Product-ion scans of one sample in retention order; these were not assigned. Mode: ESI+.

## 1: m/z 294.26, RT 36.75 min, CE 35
{"masses": [249.11], "heights": [100]}

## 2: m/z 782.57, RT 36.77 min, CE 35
{"masses": [502.46,520.45,598.55,599.52,641.36,691.35,721.82,722.52,723.43,764.70], "heights": [30,8,10,6,8,12,23,100,51,6]}

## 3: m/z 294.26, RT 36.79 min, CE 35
{"masses": [249.16], "heights": [100]}

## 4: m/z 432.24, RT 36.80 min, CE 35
{"masses": [267.16,281.12,369.17,387.16], "heights": [5,9,8,100]}

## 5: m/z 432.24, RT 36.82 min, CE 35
{"masses": [267.22,281.13,369.21,387.12,388.13], "heights": [5,9,8,100,16]}

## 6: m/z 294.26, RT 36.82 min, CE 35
{"masses": [249.15], "heights": [100]}

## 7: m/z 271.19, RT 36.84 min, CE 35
{"masses": [213.34,225.22,229.09,230.20,235.24,242.71,243.32,253.19,254.18,271.22], "heights": [8,11,14,12,12,12,15,100,13,31]}

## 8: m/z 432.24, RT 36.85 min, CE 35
{"masses": [267.17,281.13,369.18,387.17,388.25], "heights": [5,11,6,100,17]}

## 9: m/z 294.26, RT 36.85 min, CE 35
{"masses": [249.07], "heights": [100]}

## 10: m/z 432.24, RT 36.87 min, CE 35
{"masses": [281.20,282.24,370.28,387.31,388.15], "heights": [6,7,8,22,100]}

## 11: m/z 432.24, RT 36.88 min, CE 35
{"masses": [281.23,369.22,387.19,388.25], "heights": [9,6,100,16]}

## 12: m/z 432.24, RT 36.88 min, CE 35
{"masses": [281.11,282.16,370.25,387.31,388.22], "heights": [5,7,7,35,100]}

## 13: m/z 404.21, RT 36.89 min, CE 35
{"masses": [387.19], "heights": [100]}

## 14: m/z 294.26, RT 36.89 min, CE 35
{"masses": [249.09], "heights": [100]}

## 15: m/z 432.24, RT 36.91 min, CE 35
{"masses": [267.08,281.14,369.27,387.13,388.13], "heights": [5,9,8,100,14]}

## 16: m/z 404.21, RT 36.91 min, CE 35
{"masses": [387.05], "heights": [100]}

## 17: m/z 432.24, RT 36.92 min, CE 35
{"masses": [281.09,282.10,370.16,387.40,388.16], "heights": [4,7,8,21,100]}

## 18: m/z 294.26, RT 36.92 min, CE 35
{"masses": [249.15], "heights": [100]}

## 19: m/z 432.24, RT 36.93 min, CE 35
{"masses": [267.07,281.11,369.33,387.15,388.16], "heights": [6,10,6,100,13]}

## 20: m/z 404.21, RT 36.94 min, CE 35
{"masses": [387.12], "heights": [100]}

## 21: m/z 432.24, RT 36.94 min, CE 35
{"masses": [281.14,282.14,370.31,387.31,388.18], "heights": [5,6,6,17,100]}

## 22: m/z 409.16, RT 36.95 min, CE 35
{"masses": [288.28,289.18,290.32,348.17,379.32,390.46], "heights": [6,100,5,5,10,11]}

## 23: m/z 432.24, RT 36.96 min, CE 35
{"masses": [267.12,281.13,369.22,387.13,388.23], "heights": [4,10,7,100,13]}

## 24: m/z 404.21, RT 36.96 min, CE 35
{"masses": [387.06], "heights": [100]}

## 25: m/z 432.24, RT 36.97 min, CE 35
{"masses": [281.13,282.14,370.15,387.35,388.21], "heights": [7,6,8,32,100]}

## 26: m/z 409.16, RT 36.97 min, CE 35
{"masses": [289.25,296.63,348.13,379.40,391.19], "heights": [100,7,13,7,7]}

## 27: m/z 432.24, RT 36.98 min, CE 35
{"masses": [281.17,369.22,387.15,388.20], "heights": [9,6,100,17]}

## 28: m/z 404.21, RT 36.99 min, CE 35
{"masses": [387.07], "heights": [100]}

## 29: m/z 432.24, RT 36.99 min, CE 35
{"masses": [281.20,282.19,370.22,387.37,388.21], "heights": [7,6,6,34,100]}

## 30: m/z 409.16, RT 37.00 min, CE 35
{"masses": [229.05,289.21,348.31,379.27,388.46,390.43,391.19], "heights": [4,100,8,7,7,6,9]}

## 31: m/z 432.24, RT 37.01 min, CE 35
{"masses": [267.09,281.11,369.24,387.19,388.21], "heights": [5,9,7,100,16]}

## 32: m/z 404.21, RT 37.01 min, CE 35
{"masses": [387.10], "heights": [100]}

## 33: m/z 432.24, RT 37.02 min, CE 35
{"masses": [281.10,282.22,370.26,387.28,388.16], "heights": [4,7,7,21,100]}

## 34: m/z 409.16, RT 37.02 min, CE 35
{"masses": [289.14,345.14,363.15,379.29,380.33,390.43,391.46], "heights": [100,4,4,15,6,18,12]}

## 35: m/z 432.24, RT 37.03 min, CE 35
{"masses": [267.23,281.18,369.18,387.18,388.22], "heights": [4,10,7,100,15]}

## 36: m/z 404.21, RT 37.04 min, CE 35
{"masses": [341.30,387.04], "heights": [4,100]}

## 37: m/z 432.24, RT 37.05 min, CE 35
{"masses": [281.16,282.21,370.27,387.34,388.15], "heights": [4,8,7,28,100]}

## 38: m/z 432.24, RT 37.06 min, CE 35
{"masses": [267.09,281.08,369.20,387.16,388.21], "heights": [4,9,6,100,16]}

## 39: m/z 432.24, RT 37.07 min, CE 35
{"masses": [281.11,282.12,370.19,387.45,388.18], "heights": [5,6,7,30,100]}

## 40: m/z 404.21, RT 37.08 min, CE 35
{"masses": [341.35,387.07], "heights": [9,100]}

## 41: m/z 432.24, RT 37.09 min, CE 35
{"masses": [267.21,281.18,369.25,387.19,388.14], "heights": [4,10,7,100,16]}

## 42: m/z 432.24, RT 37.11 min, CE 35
{"masses": [281.16,282.13,370.34,387.39,388.16], "heights": [5,5,8,25,100]}

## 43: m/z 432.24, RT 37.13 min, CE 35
{"masses": [267.08,281.12,369.23,387.19,388.29], "heights": [6,9,7,100,12]}

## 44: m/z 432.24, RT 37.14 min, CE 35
{"masses": [281.14,282.15,370.19,387.31,388.19], "heights": [4,6,9,26,100]}

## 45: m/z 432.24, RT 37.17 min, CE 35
{"masses": [267.16,281.21,369.29,387.11], "heights": [5,9,7,100]}

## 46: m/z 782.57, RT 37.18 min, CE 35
{"masses": [502.35,520.42,598.34,599.88,641.67,721.81,722.47,723.55,764.55], "heights": [15,9,16,5,4,17,100,38,9]}

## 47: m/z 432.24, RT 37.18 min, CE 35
{"masses": [281.14,282.21,370.24,387.66,388.27], "heights": [7,8,10,53,100]}

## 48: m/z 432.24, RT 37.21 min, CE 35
{"masses": [267.08,281.09,369.17,387.15], "heights": [4,8,6,100]}

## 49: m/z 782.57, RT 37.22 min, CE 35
{"masses": [502.85,514.27,529.43,600.46,643.03,699.07,701.89,724.35,765.02,765.75], "heights": [29,17,22,17,17,27,18,100,31,30]}

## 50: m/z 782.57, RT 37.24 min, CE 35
{"masses": [502.35,520.44,598.62,599.48,703.53,721.61,722.41,723.40], "heights": [8,11,19,9,5,18,100,46]}

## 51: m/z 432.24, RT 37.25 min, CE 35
{"masses": [267.16,281.07,369.32,387.13], "heights": [5,8,8,100]}

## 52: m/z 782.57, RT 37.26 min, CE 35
{"masses": [461.35,502.45,503.53,520.47,522.46,643.50,712.47,720.97,724.48,765.91], "heights": [31,91,40,32,26,36,64,29,29,100]}

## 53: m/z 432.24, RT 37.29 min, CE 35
{"masses": [281.03,369.20,387.11], "heights": [7,10,100]}

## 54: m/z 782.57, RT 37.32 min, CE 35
{"masses": [502.30,520.21,542.59,598.44,599.41,721.78,722.45,723.53,764.49,765.47], "heights": [10,12,4,17,10,23,100,44,6,4]}

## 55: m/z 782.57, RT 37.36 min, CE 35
{"masses": [385.42,502.46,520.37,598.56,599.68,627.83,721.51,722.47,723.44], "heights": [4,10,11,6,9,4,19,100,36]}

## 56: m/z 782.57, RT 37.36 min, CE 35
{"masses": [423.53,476.68,502.50,503.70,611.37,629.26,681.58,715.86,724.53,725.33], "heights": [22,25,22,28,17,22,18,21,100,22]}

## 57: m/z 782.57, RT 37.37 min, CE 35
{"masses": [382.60,504.65,643.55,655.50,711.53,721.12,724.61,741.59,750.56,766.72], "heights": [44,62,99,51,54,75,100,64,39,42]}

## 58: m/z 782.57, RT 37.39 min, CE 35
{"masses": [502.48,520.34,597.53,598.57,599.54,721.29,722.46,723.42,764.26,767.76], "heights": [15,11,8,12,9,6,100,34,5,5]}

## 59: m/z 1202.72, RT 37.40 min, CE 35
{"masses": [455.64,539.37,930.80,968.02,1118.41,1140.80,1142.66,1159.55,1160.45,1174.88], "heights": [46,45,48,42,51,36,70,75,100,98]}

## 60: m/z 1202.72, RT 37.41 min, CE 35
{"masses": [794.63,910.81,946.19,962.20,1016.81,1040.25,1118.09,1157.69,1158.51,1159.60], "heights": [32,18,32,30,20,20,39,40,18,100]}

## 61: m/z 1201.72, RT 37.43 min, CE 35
{"masses": [705.76,775.68,850.59,965.41,971.62,1099.84,1117.57,1118.71,1158.44,1159.52], "heights": [20,23,19,26,16,25,27,21,100,85]}

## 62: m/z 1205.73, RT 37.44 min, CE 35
{"masses": [431.50,559.61,610.77,887.25,888.62,1038.56,1119.39,1142.89,1161.45,1171.30], "heights": [12,14,14,14,15,12,18,17,100,24]}

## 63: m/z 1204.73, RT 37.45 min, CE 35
{"masses": [341.64,810.46,839.91,948.74,1036.25,1136.15,1159.16,1160.53,1168.11,1189.52], "heights": [20,15,18,21,19,14,17,100,21,46]}

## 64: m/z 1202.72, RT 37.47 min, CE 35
{"masses": [571.43,779.76,972.65,1004.73,1073.50,1142.75,1160.08,1160.87,1166.49,1186.66], "heights": [21,28,26,16,100,19,93,35,99,40]}

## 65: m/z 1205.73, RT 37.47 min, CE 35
{"masses": [569.19,967.82,969.38,972.75,1038.54,1143.67,1159.58,1161.31,1162.00,1183.66], "heights": [25,32,18,27,20,45,37,100,64,19]}

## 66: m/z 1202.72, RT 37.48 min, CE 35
{"masses": [779.54,807.13,945.69,967.61,968.82,1157.41,1158.84,1159.57,1165.23,1170.74], "heights": [11,11,12,10,17,15,57,100,17,11]}

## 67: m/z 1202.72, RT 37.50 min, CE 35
{"masses": [559.05,573.47,967.80,970.55,1013.57,1017.59,1036.21,1099.64,1159.31,1160.46], "heights": [18,16,17,11,11,13,21,11,13,100]}

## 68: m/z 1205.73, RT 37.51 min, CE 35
{"masses": [599.36,798.39,955.03,1119.59,1142.68,1145.93,1159.71,1161.38,1162.06,1186.39], "heights": [22,19,20,28,18,17,18,100,28,26]}

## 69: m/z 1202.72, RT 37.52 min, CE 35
{"masses": [485.11,605.24,782.57,860.50,953.36,1075.29,1117.55,1141.57,1158.45,1159.51], "heights": [9,12,9,8,11,14,18,31,51,100]}

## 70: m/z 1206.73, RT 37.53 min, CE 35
{"masses": [602.59,745.44,974.82,1053.37,1082.80,1119.57,1144.36,1161.55,1162.42,1174.02], "heights": [11,12,12,11,14,17,22,41,100,12]}

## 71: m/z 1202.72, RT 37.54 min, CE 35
{"masses": [645.85,969.60,983.90,1000.89,1130.49,1142.67,1158.53,1159.88,1160.58,1185.48], "heights": [21,16,19,15,21,61,12,68,100,15]}

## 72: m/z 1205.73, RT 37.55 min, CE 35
{"masses": [988.83,1097.68,1118.20,1142.58,1143.63,1161.03,1161.72,1192.39,1200.19,1202.08], "heights": [21,9,13,17,22,72,100,18,11,14]}

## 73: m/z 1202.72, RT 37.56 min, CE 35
{"masses": [542.52,885.36,969.73,1036.80,1038.90,1101.00,1141.70,1152.24,1159.59,1187.05], "heights": [18,16,8,12,12,9,28,16,100,18]}

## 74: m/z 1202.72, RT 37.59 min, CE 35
{"masses": [754.46,966.86,968.82,1043.61,1099.17,1134.29,1141.32,1142.78,1159.80,1160.70], "heights": [22,32,28,22,80,66,23,54,48,100]}

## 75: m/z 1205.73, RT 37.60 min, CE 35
{"masses": [505.33,580.34,607.12,968.72,1052.67,1069.78,1143.95,1147.71,1161.49,1176.81], "heights": [34,16,30,19,15,27,38,18,100,78]}

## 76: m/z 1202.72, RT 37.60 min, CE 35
{"masses": [969.26,1021.35,1069.51,1097.22,1099.39,1141.73,1158.80,1159.79,1167.60,1185.83], "heights": [25,41,24,23,41,23,100,56,23,24]}

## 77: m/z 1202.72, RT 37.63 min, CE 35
{"masses": [377.47,829.35,949.31,952.44,968.86,970.15,1118.95,1142.68,1160.25,1186.84], "heights": [18,18,47,52,36,20,26,26,100,23]}

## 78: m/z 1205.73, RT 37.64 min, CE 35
{"masses": [576.49,787.47,967.78,1019.23,1024.99,1122.06,1144.83,1150.63,1161.50,1187.21], "heights": [100,25,33,20,24,48,19,22,91,38]}

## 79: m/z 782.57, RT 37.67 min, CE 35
{"masses": [502.47,520.40,598.56,599.60,641.37,722.38,723.46], "heights": [9,10,12,5,5,100,33]}

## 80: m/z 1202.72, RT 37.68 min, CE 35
{"masses": [410.32,737.44,869.75,915.08,1005.84,1037.78,1095.89,1160.54,1176.44,1192.41], "heights": [26,26,26,25,26,35,26,55,43,100]}

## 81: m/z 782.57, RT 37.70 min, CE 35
{"masses": [502.41,520.46,577.11,598.47,599.55,721.59,722.41,723.45], "heights": [17,9,7,17,8,20,100,47]}

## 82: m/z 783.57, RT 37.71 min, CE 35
{"masses": [471.20,502.76,600.80,641.86,685.78,698.72,721.57,723.90,747.83,765.55], "heights": [20,24,32,23,20,21,20,100,28,33]}

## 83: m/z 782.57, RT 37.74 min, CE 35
{"masses": [502.31,520.38,598.57,599.59,721.74,722.50,723.48,764.04], "heights": [7,7,18,9,22,100,31,4]}

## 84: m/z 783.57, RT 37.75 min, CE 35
{"masses": [505.71,520.49,521.57,533.81,601.81,618.02,723.09,724.02,724.78,765.60], "heights": [31,46,71,47,32,32,61,100,86,92]}

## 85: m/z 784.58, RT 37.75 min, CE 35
{"masses": [502.57,503.43,504.51,521.34,617.24,685.45,739.35,740.84,758.24,766.58], "heights": [53,67,57,87,38,36,100,53,33,40]}

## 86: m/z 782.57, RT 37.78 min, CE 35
{"masses": [502.41,520.51,597.57,598.53,599.60,641.33,721.62,722.45,723.35,764.46], "heights": [13,6,5,15,8,7,19,100,45,6]}

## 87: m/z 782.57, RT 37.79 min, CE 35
{"masses": [457.51,462.51,502.48,503.50,520.46,590.63,716.93,724.64,728.95,765.62], "heights": [47,28,92,35,52,30,35,100,38,39]}

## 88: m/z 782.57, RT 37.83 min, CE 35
{"masses": [453.44,504.44,522.43,599.47,618.58,641.29,725.46,738.42,766.59,767.54], "heights": [33,39,67,31,38,35,38,36,100,32]}

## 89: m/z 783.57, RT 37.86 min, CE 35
{"masses": [502.56,503.64,520.82,529.17,576.64,640.88,719.00,723.48,727.56,765.62], "heights": [67,25,33,23,19,31,22,100,28,93]}

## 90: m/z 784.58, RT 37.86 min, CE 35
{"masses": [455.20,502.58,558.35,599.29,643.38,663.35,724.28,725.62,765.77,766.75], "heights": [50,62,38,79,100,52,68,54,54,67]}

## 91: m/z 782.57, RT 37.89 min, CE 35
{"masses": [502.46,598.45,599.40,722.34,723.40], "heights": [12,14,6,100,32]}

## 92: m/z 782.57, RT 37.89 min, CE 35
{"masses": [458.07,502.51,503.35,563.54,598.78,723.35,724.41,738.30,765.29,768.95], "heights": [87,47,34,39,59,35,100,47,69,41]}

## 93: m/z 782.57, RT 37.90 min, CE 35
{"masses": [454.31,503.30,520.74,522.49,568.38,575.36,716.59,765.98,767.06,775.20], "heights": [39,25,25,59,48,35,26,95,100,32]}

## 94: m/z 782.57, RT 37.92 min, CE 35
{"masses": [502.45,520.36,573.41,576.60,598.50,599.42,641.39,721.93,722.54,723.55], "heights": [11,9,5,5,18,8,9,28,100,46]}

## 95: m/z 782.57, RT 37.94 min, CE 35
{"masses": [502.41,521.37,575.61,611.67,720.50,722.49,723.60,724.35,725.02,765.41], "heights": [87,33,34,29,31,36,100,37,53,58]}

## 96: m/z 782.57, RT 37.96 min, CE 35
{"masses": [502.40,520.38,598.38,599.44,721.65,722.41,723.51], "heights": [13,7,15,4,24,100,40]}

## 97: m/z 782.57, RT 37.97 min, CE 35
{"masses": [457.82,502.31,503.49,520.47,642.45,723.59,724.53,737.33,738.46,767.04], "heights": [33,29,51,61,38,75,100,35,33,27]}

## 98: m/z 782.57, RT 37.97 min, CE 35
{"masses": [427.88,502.72,504.46,522.57,610.06,643.64,722.41,738.65,766.20,767.33], "heights": [66,100,99,93,51,82,45,60,51,68]}

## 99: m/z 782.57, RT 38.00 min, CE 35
{"masses": [502.47,520.46,598.53,599.59,641.44,722.35,723.49], "heights": [7,5,10,4,5,100,32]}

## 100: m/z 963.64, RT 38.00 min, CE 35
{"masses": [448.51,449.46,450.54,598.00,611.47,612.59,613.48,760.41,761.33,762.43], "heights": [72,62,46,51,53,60,100,52,81,77]}

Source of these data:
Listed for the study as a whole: Medicago truncatula, blank sample
Instrument: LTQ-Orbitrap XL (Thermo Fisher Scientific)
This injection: tissue: shoot; treatment: 13C-labeled; organism: Medicago truncatula; cultivar: Jemalong A17
Dataset: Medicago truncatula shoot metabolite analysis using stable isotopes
